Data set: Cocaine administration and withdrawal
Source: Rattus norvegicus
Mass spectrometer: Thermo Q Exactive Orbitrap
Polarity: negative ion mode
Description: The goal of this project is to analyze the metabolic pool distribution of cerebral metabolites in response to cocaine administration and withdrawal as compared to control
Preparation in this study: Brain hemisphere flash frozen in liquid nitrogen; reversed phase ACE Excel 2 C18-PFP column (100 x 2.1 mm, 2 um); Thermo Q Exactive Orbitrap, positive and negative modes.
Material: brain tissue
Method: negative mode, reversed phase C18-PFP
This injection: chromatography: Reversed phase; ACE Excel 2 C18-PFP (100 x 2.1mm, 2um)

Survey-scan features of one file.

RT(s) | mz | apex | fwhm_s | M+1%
323 | 386.9 | 7.0e4 | 2 | -
323 | 761.5 | 4.5e4 | 2 | -
323 | 279.3 | 4.5e7 | 2 | 20
323 | 558.8 | 3.1e6 | 1 | 22
323 | 606.7 | 1.2e6 | 1 | 41
323 | 324.9 | 6.0e5 | 2 | 33
323 | 584.0 | 3.5e5 | 2 | -
323 | 339.2 | 3.5e5 | 2 | 29
323 | 581.4 | 1.6e5 | 2 | -
323 | 635.0 | 9.6e4 | 2 | -
323 | 644.9 | 5.3e4 | 2 | -
323 | 864.2 | 4.2e4 | 2 | -
324 | 611.2 | 7.7e4 | 2 | 57
324 | 546.9 | 2.4e5 | 1 | -
324 | 621.3 | 1.1e5 | 2 | 42
324 | 291.3 | 1.0e5 | 3 | 19
324 | 313.0 | 1.0e5 | 2 | 22
324 | 609.4 | 7.1e4 | 3 | -
324 | 632.8 | 5.4e4 | 3 | -
324 | 267.3 | 5.1e6 | 1 | 20
324 | 608.8 | 1.5e5 | 4 | 27
324 | 571.4 | 7.8e4 | 2 | 26
325 | 329.3 | 1.3e7 | 1 | 23
325 | 658.6 | 1.3e5 | 1 | -
325 | 887.1 | 1.2e5 | 3 | -
325 | 374.8 | 1.0e5 | 1 | -
325 | 660.0 | 1.0e5 | 3 | 65
325 | 413.0 | 4.4e4 | 3 | 38
325 | 221.2 | 1.5e5 | 1 | 21
325 | 286.5 | 1.2e5 | 1 | -
325 | 876.2 | 9.2e4 | 4 | -
325 | 862.1 | 6.9e4 | 2 | -
326 | 522.3 | 7.2e5 | 2 | 32
326 | 544.3 | 5.9e4 | 2 | -
326 | 305.2 | 1.3e7 | 2 | 21
326 | 561.0 | 5.9e5 | 3 | -
326 | 610.6 | 2.4e5 | 2 | 29
326 | 597.3 | 2.2e5 | 2 | 34
326 | 534.8 | 5.4e4 | 6 | -
326 | 317.3 | 4.8e4 | 2 | -
326 | 709.3 | 4.4e4 | 2 | 38
326 | 255.2 | 6.7e7 | 2 | 18
326 | 511.0 | 8.1e6 | 2 | 24
326 | 510.2 | 1.3e6 | 2 | -
326 | 301.0 | 9.0e5 | 2 | 20
326 | 351.2 | 2.5e5 | 3 | 35
326 | 559.6 | 1.8e5 | 2 | -
326 | 509.2 | 1.4e5 | 2 | -
326 | 607.0 | 9.1e4 | 2 | 35
326 | 367.6 | 7.8e4 | 2 | -
326 | 933.4 | 7.4e4 | 4 | -
326 | 859.9 | 7.0e4 | 2 | -
326 | 849.5 | 5.9e4 | 3 | -
326 | 651.1 | 4.2e4 | 5 | -
327 | 875.3 | 1.5e5 | 5 | -
327 | 847.4 | 5.0e4 | 12 | -
327 | 600.5 | 4.2e4 | 3 | -
327 | 473.4 | 2.0e6 | 2 | 28
327 | 293.3 | 1.9e5 | 2 | 27
327 | 809.3 | 5.6e4 | 3 | -
327 | 901.4 | 5.1e4 | 3 | 90
328 | 267.4 | 2.1e5 | 2 | -
328 | 586.6 | 1.6e5 | 2 | -
328 | 585.5 | 1.5e5 | 2 | -
328 | 912.3 | 1.3e5 | 2 | -
328 | 831.7 | 8.4e4 | 2 | -
328 | 648.7 | 7.3e4 | 4 | -
328 | 717.4 | 6.8e4 | 3 | -
328 | 417.3 | 5.8e4 | 3 | -
328 | 393.8 | 5.3e4 | 3 | -
328 | 916.9 | 5.3e4 | 2 | -
328 | 357.5 | 4.7e4 | 2 | -
328 | 281.3 | 9.1e7 | 2 | 20
328 | 562.9 | 1.7e7 | 2 | 30
328 | 561.9 | 1.9e6 | 2 | -
328 | 326.9 | 1.5e6 | 2 | 23
328 | 498.3 | 1.6e5 | 2 | 33
328 | 614.4 | 1.0e5 | 4 | -
328 | 313.7 | 7.9e4 | 2 | -
328 | 911.5 | 6.1e4 | 3 | -
328 | 983.0 | 5.9e4 | 3 | -
328 | 632.6 | 5.8e4 | 2 | -
328 | 299.3 | 5.5e4 | 2 | -
328 | 627.2 | 5.2e4 | 3 | 63
328 | 379.1 | 5.2e4 | 3 | 32
329 | 640.4 | 1.8e5 | 2 | 49
329 | 550.5 | 1.5e5 | 2 | 28
329 | 685.0 | 7.1e4 | 2 | -
329 | 727.0 | 4.9e4 | 3 | -
329 | 850.3 | 6.6e4 | 3 | -
329 | 269.3 | 3.8e6 | 3 | 18
329 | 331.3 | 3.4e6 | 2 | 24
329 | 833.6 | 3.6e5 | 6 | 57
329 | 612.7 | 1.0e5 | 3 | -
329 | 505.5 | 6.4e4 | 3 | -
330 | 248.2 | 2.0e5 | 2 | 12
330 | 877.2 | 9.1e4 | 10 | -
330 | 888.2 | 8.5e4 | 4 | -
330 | 383.4 | 4.5e4 | 3 | 33
330 | 302.5 | 6.1e4 | 2 | -
